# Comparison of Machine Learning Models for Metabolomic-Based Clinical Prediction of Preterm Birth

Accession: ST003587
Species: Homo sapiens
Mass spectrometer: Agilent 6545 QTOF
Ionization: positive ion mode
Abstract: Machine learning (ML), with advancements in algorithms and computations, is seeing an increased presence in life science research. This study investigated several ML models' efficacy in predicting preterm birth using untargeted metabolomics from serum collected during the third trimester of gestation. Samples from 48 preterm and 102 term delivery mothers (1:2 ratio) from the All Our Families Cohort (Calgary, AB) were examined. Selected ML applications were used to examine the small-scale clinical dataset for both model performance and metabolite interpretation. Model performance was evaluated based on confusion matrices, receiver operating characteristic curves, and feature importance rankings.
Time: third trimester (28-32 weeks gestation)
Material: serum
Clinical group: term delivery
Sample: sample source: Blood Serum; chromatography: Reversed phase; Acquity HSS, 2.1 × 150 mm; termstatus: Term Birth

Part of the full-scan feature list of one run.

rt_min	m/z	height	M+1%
0.75	91.014	4.0e3	-
0.75	73.532	2.4e3	-
0.75	168.025	1.4e3	-
0.75	92.015	6.9e2	-
0.75	126.999	2.0e3	-
0.75	66.018	1.6e3	-
0.75	149.953	1.1e3	-
0.75	163.144	7.6e2	-
0.75	82.014	7.3e2	-
0.76	68.982	1.3e3	-
0.76	147.148	1.1e3	-
0.76	157.083	1.1e3	-
0.76	133.097	1.4e3	-
0.76	116.070	1.3e3	-
0.76	133.134	1.1e3	-
0.76	146.080	6.3e2	-
0.77	130.086	2.6e3	-
0.77	309.164	1.0e3	-
0.77	113.107	7.3e2	-
0.78	272.943	2.0e3	-
0.78	204.957	1.3e3	-
0.78	310.186	8.6e2	-
0.78	243.940	8.4e2	-
0.79	156.077	1.6e3	-
0.79	169.094	1.3e3	-
0.79	408.917	7.9e2	-
0.79	340.930	7.1e2	-
0.79	205.154	6.9e2	-
0.79	288.920	6.6e2	-
0.79	189.160	4.0e3	-
0.81	355.056	7.0e2	-
0.81	191.076	4.9e3	-
0.81	327.050	1.7e3	-
0.81	310.911	9.0e2	-
0.81	287.069	8.8e2	-
0.81	177.060	7.9e2	-
0.81	259.063	6.4e2	-
0.81	608.872	6.4e2	-
0.82	940.815	6.5e2	-
0.82	906.823	4.9e3	9
0.82	974.810	3.0e3	-
0.82	736.854	1.5e3	-
0.82	668.867	1.5e3	-
0.82	378.898	1.4e3	-
0.82	446.885	1.4e3	-
0.82	804.842	1.1e3	-
0.82	872.828	9.8e2	-
0.82	600.880	9.2e2	-
0.82	744.845	7.6e2	-
0.82	676.858	7.4e2	-
0.83	454.202	1.3e3	-
0.83	514.872	9.1e2	-
0.83	106.950	8.2e2	-
0.83	221.018	4.8e3	-
0.83	552.039	1.5e3	-
0.83	364.052	1.1e3	-
0.83	673.167	9.7e2	-
0.83	198.974	8.2e2	-
0.83	620.027	7.9e2	-
0.84	556.858	2.8e3	-
0.84	692.832	2.6e3	-
0.84	624.845	2.4e3	-
0.84	760.819	1.9e3	-
0.85	420.883	4.9e3	-
0.85	352.896	3.9e3	-
0.85	488.870	3.2e3	-
0.85	284.909	1.3e3	-
0.85	422.880	1.3e3	-
0.85	682.804	1.2e3	-
0.85	546.829	1.1e3	-
0.85	354.894	1.0e3	-
0.85	490.867	8.4e2	-
0.85	234.893	6.3e2	-
0.85	410.854	1.9e3	-
0.85	232.896	1.2e3	-
0.85	342.867	1.2e3	-
0.85	478.841	1.1e3	-
0.85	412.852	1.1e3	-
0.85	480.838	7.4e2	-
0.85	474.023	6.9e2	-
0.86	274.880	8.6e2	-
0.86	344.864	6.8e2	-
0.86	402.823	8.1e2	-
0.86	400.826	7.7e2	-
0.87	206.894	2.6e3	-
0.87	553.166	7.6e2	-
0.87	391.119	7.5e2	-
0.88	208.891	1.6e3	-
0.88	406.036	9.6e2	-
0.88	297.068	9.1e2	-
0.88	317.157	8.2e2	-
0.88	298.064	7.4e2	-
0.88	134.018	6.6e2	-
0.88	392.794	6.2e2	-
0.88	225.033	8.7e2	-
0.88	264.851	7.8e2	-
0.88	266.849	7.2e2	-
0.88	397.169	6.6e2	-
0.90	383.115	4.8e3	9
0.90	219.026	1.8e3	-
0.90	96.922	1.1e3	-
0.90	60.080	9.4e2	-
0.91	256.820	3.4e3	-
0.91	90.091	2.8e3	-
0.91	129.102	1.5e3	-
0.91	314.778	1.2e3	-
0.91	82.944	1.2e3	-
0.91	430.695	1.1e3	-
0.91	374.733	9.9e2	-
0.91	432.692	9.7e2	-
0.91	312.781	9.5e2	-
0.91	156.041	9.0e2	-
0.91	494.841	8.8e2	-
0.91	316.775	8.4e2	-
0.91	138.906	6.6e2	-
0.91	227.125	3.9e3	-
0.91	254.823	2.4e3	-
0.91	196.864	1.9e3	-
0.91	372.736	1.5e3	-
0.91	258.817	1.4e3	-
0.91	152.022	9.3e2	-
0.91	370.739	7.8e2	-
0.91	106.086	7.4e2	-
0.91	249.106	7.1e2	-
0.92	198.862	2.1e3	-
0.92	141.070	1.5e3	-
0.92	154.058	1.5e3	-
0.92	80.947	4.2e3	-
0.92	316.110	7.2e2	-
0.93	318.968	1.8e3	-
0.93	376.927	1.1e3	-
0.93	263.007	6.4e2	-
0.93	261.010	1.8e3	-
0.93	378.924	1.1e3	-
0.93	320.965	9.8e2	-
0.93	455.963	7.8e2	-
0.94	74.096	1.1e3	-
0.95	116.039	1.5e3	-
0.95	453.966	7.5e2	-
0.95	204.055	2.7e3	-
0.95	116.107	1.4e3	-
0.95	143.118	1.3e3	-
0.96	396.007	1.5e3	-
0.96	176.127	1.1e3	-
0.96	153.102	1.0e3	-
0.96	398.004	9.9e2	-
0.96	251.195	9.5e2	-
0.96	162.050	8.6e2	-
0.96	265.175	6.4e2	-
0.96	302.124	1.5e3	-
0.96	215.175	1.2e3	-
0.96	102.127	9.2e2	-
0.96	237.051	8.9e2	-
0.96	184.107	8.9e2	-
0.96	291.227	8.8e2	-
0.96	156.100	8.4e2	-
0.96	270.957	8.0e2	-
0.96	99.092	7.4e2	-
0.97	154.084	4.1e3	-
0.97	123.091	1.4e3	-
0.97	208.154	1.2e3	-
0.97	174.150	1.2e3	-
0.97	215.139	9.1e2	-
0.97	262.065	7.1e2	-
0.97	446.174	6.3e2	-
0.97	169.058	1.4e3	-
0.97	278.159	7.2e2	-
0.97	155.118	7.1e2	-
0.98	241.154	2.0e3	-
0.98	102.091	1.0e3	-
0.98	174.122	1.2e3	-
0.98	242.100	9.4e2	-
0.98	282.117	7.3e2	-
0.99	208.094	6.3e2	-
0.99	198.112	6.2e2	-
1.00	389.177	6.8e2	-
1.00	175.118	1.8e3	-
1.00	346.120	8.7e2	-
1.01	282.095	3.1e3	9
1.01	147.076	2.8e3	-
1.01	182.081	2.7e3	-
1.01	170.078	2.3e3	-
1.01	320.157	1.8e3	-
1.01	157.097	8.3e2	-
1.01	178.107	3.4e3	-
1.01	216.074	1.3e3	-
1.01	129.065	6.3e2	-
1.02	224.089	1.3e3	-
1.02	136.075	6.7e2	-
1.02	219.083	1.8e3	-
1.02	212.089	9.3e2	-
1.02	261.016	8.8e2	-
1.02	184.073	7.6e2	-
1.02	146.092	7.5e2	-
1.02	202.082	6.6e2	-
1.02	137.046	6.4e2	-
1.03	130.049	5.0e3	8
1.03	72.081	4.6e3	-
1.03	291.104	4.1e3	-
1.03	289.088	3.7e3	14
